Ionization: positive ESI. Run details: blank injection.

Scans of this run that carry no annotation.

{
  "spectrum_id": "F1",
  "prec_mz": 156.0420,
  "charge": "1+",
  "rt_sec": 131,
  "mz_values": [53.9396,56.9654,72.9373,74.0966,84.9598,90.9477,108.9585,113.9637,115.9636,126.9552,130.0630,131.9742,133.9496,144.9660,156.0421],
  "intensity_values": [8,8,63,19,9,23,7,100,6,9,9,78,6,10,96]
}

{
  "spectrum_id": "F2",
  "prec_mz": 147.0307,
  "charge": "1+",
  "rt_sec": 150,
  "mz_values": [64.9277,81.0335,84.9597,88.9526,97.0077,105.9535,106.9631,118.0652,120.0239,122.0190,123.0229,123.9644,124.0149,124.9737,128.0703,130.0079,142.0254],
  "intensity_values": [9,4,20,40,18,5,12,4,7,14,4,85,100,4,4,4,15]
}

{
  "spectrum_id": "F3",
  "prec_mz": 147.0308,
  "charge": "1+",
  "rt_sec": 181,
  "mz_values": [64.9276,84.9598,88.9527,97.0075,106.9630,118.0652,122.0190,123.9643,124.0149,142.0256],
  "intensity_values": [12,24,26,13,7,7,16,88,100,15]
}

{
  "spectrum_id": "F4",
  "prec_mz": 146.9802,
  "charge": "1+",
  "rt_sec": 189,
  "mz_values": [64.9276,84.9598,88.9525,97.0075,105.9537,118.0651,122.0193,123.0225,123.9643,124.0148,142.0257],
  "intensity_values": [19,18,21,10,7,10,13,8,100,100,18]
}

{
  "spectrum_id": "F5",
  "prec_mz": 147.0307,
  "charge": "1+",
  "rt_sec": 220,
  "mz_values": [64.9275,83.0129,84.9597,88.9526,97.0079,102.9703,105.9538,106.9635,122.0194,123.9643,124.0148,128.0705,142.0257],
  "intensity_values": [16,5,17,21,7,5,7,6,8,100,79,5,13]
}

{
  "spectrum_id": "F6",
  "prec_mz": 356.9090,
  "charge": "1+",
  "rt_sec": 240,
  "mz_values": [90.9766,220.9345,232.2130,288.9216],
  "intensity_values": [100,57,4,17]
}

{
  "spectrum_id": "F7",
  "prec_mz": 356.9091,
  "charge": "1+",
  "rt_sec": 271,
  "mz_values": [90.9767,220.9352,288.9219],
  "intensity_values": [100,54,17]
}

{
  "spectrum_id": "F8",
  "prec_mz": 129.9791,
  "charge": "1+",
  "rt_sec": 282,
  "mz_values": [77.9990,84.0809,87.0041,88.9526,96.0093,113.9637],
  "intensity_values": [5,10,100,13,14,32]
}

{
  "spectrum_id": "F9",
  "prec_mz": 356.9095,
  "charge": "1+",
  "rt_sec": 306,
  "mz_values": [90.9766,220.9346,288.9212],
  "intensity_values": [100,57,17]
}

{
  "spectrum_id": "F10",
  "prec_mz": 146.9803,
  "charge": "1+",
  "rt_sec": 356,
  "mz_values": [64.9277,84.9599,105.9538,123.9644,124.0150,146.9804],
  "intensity_values": [16,4,6,100,18,4]
}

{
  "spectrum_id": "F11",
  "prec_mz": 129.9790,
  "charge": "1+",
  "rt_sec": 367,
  "mz_values": [77.9989,84.0809,87.0041,96.0093,113.9637],
  "intensity_values": [4,6,100,17,35]
}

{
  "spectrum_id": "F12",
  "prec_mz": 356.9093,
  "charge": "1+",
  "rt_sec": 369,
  "mz_values": [90.9767,220.9346,288.9220],
  "intensity_values": [100,58,19]
}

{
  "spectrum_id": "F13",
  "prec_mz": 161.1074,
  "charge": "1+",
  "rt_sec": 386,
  "mz_values": [55.0112,84.9598,86.0176,117.9799,120.0557,144.0657,161.1069],
  "intensity_values": [5,15,6,8,12,8,100]
}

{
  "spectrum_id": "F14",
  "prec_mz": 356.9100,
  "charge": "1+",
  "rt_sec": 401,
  "mz_values": [90.9766,220.9348,288.9205],
  "intensity_values": [100,58,23]
}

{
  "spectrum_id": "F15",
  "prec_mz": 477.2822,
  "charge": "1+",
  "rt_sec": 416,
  "mz_values": [64.9779,86.0965,89.0605,124.0587,358.3788,477.2817],
  "intensity_values": [7,13,5,6,6,100]
}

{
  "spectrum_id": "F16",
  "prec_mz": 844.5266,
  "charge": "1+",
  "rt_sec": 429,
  "mz_values": [71.0731,86.0965,146.9819,162.9557,184.0733,785.4481],
  "intensity_values": [4,100,23,56,32,5]
}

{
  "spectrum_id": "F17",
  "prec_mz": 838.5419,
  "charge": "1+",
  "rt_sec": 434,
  "mz_values": [86.0965,125.0000,146.9814,184.0732,185.0766],
  "intensity_values": [32,5,19,100,11]
}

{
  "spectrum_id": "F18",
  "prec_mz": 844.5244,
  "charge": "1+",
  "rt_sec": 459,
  "mz_values": [71.0733,86.0965,124.9997,146.9816,162.9557,184.0734],
  "intensity_values": [5,100,5,43,42,55]
}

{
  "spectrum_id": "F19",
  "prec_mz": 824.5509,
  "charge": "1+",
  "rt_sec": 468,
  "mz_values": [86.0964,124.9998,146.9815,162.9555,184.0732,185.0766],
  "intensity_values": [27,7,11,5,100,5]
}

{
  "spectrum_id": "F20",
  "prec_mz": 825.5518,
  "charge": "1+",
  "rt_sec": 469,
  "mz_values": [86.0965,124.9995,146.9818,184.0733,185.0768],
  "intensity_values": [26,5,11,100,7]
}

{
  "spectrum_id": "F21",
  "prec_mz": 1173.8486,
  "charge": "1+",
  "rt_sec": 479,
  "mz_values": [86.0965,146.9816,184.0734,185.0779],
  "intensity_values": [47,67,100,4]
}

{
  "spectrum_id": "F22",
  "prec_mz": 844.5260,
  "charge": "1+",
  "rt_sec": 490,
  "mz_values": [86.0965,146.9817,162.9552,184.0733],
  "intensity_values": [64,37,21,100]
}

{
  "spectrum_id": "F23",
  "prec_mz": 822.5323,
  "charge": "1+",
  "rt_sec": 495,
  "mz_values": [86.0965,124.9996,146.9819,162.9559,184.0733,185.0770],
  "intensity_values": [32,6,13,6,100,9]
}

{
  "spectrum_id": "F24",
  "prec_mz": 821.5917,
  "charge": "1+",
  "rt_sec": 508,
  "mz_values": [86.0965,124.9998,146.9818,184.0733,185.0768],
  "intensity_values": [22,5,14,100,7]
}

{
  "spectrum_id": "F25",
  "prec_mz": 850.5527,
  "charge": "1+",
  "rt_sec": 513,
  "mz_values": [86.0965,146.9818,184.0733,185.0769,599.4978,782.5556],
  "intensity_values": [45,74,100,8,7,12]
}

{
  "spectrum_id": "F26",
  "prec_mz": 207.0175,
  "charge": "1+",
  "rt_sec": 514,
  "mz_values": [84.9597,115.9640,124.0867,133.9746,143.9969,148.0869,165.1137,166.0976,184.0012],
  "intensity_values": [34,100,18,37,18,20,51,16,15]
}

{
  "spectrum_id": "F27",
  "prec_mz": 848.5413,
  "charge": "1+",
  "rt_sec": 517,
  "mz_values": [86.0965,124.9998,146.9818,184.0733,597.4855],
  "intensity_values": [36,7,42,100,5]
}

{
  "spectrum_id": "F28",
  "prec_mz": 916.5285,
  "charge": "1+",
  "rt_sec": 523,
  "mz_values": [71.0856,81.0698,86.0965,95.0856,146.9817,184.0727,597.4877,780.5460],
  "intensity_values": [4,4,52,5,100,6,11,7]
}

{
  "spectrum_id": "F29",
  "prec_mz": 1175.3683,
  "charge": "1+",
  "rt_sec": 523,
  "mz_values": [86.0965,124.9996,146.9817,184.0733,185.0771],
  "intensity_values": [37,5,46,100,5]
}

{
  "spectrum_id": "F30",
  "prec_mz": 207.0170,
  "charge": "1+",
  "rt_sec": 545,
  "mz_values": [83.0604,115.9640,124.0868,133.9745,148.0867,156.9903,160.9593,165.1133,166.0849,166.0978,184.0010],
  "intensity_values": [8,100,19,50,18,6,4,86,5,19,20]
}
